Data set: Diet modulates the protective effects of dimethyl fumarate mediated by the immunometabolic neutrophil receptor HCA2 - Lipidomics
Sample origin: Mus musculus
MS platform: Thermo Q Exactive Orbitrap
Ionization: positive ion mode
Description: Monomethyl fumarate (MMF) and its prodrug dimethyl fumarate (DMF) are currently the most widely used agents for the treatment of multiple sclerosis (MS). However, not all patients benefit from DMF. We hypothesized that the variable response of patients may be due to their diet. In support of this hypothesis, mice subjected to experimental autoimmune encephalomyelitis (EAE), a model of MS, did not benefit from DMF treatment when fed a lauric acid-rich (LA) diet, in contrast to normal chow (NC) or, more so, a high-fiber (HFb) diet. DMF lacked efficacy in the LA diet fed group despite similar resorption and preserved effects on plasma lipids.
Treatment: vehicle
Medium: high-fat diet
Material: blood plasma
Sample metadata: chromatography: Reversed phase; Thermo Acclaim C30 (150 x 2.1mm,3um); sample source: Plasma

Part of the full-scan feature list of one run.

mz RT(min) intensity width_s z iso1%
855.670 15.12 2.3e5 9 - -
833.586 15.12 2.3e5 22 - -
1098.592 15.12 2.1e5 20 - -
1619.329 15.17 3.3e6 9 1 111
839.701 15.17 1.6e6 16 1 58
852.683 15.17 1.6e6 41 1 59
1645.344 15.17 9.3e5 9 1 79
1455.258 15.17 7.3e5 17 - -
1012.738 15.17 3.9e5 11 - -
1632.311 15.17 2.6e5 13 - -
1139.563 15.17 1.6e5 13 - -
792.672 15.22 6.9e6 11 1 54
630.619 15.22 3.7e6 11 1 48
668.596 15.22 3.4e6 11 1 49
892.681 15.22 2.9e6 18 1 54
628.603 15.22 1.4e6 11 1 48
646.613 15.22 8.0e5 11 - -
1642.342 15.22 7.2e5 9 1 85
914.662 15.22 5.4e5 13 1 62
900.650 15.22 4.4e5 10 1 53
890.623 15.22 4.2e5 16 - -
1036.626 15.22 3.0e5 8 - -
1095.620 15.22 2.5e5 20 - -
613.612 15.22 2.5e5 8 - -
811.687 15.26 2.4e6 10 1 27
832.631 15.26 3.1e5 12 - -
1071.573 15.26 1.9e5 20 - -
1217.578 15.26 1.8e5 20 - -
1212.870 15.26 1.8e5 9 - -
1195.843 15.28 4.1e5 9 1 69
1217.825 15.28 4.1e5 9 1 71
862.669 15.28 1.9e5 11 - -
1370.385 15.28 1.8e5 9 1 110
693.542 15.28 1.8e5 11 - -
1018.725 15.31 2.0e5 11 1 58
996.744 15.34 1.1e6 11 1 69
555.582 15.37 3.9e5 11 1 39
758.607 15.40 4.4e6 12 1 49
529.462 15.40 3.5e6 11 1 40
671.523 15.40 2.7e6 11 1 47
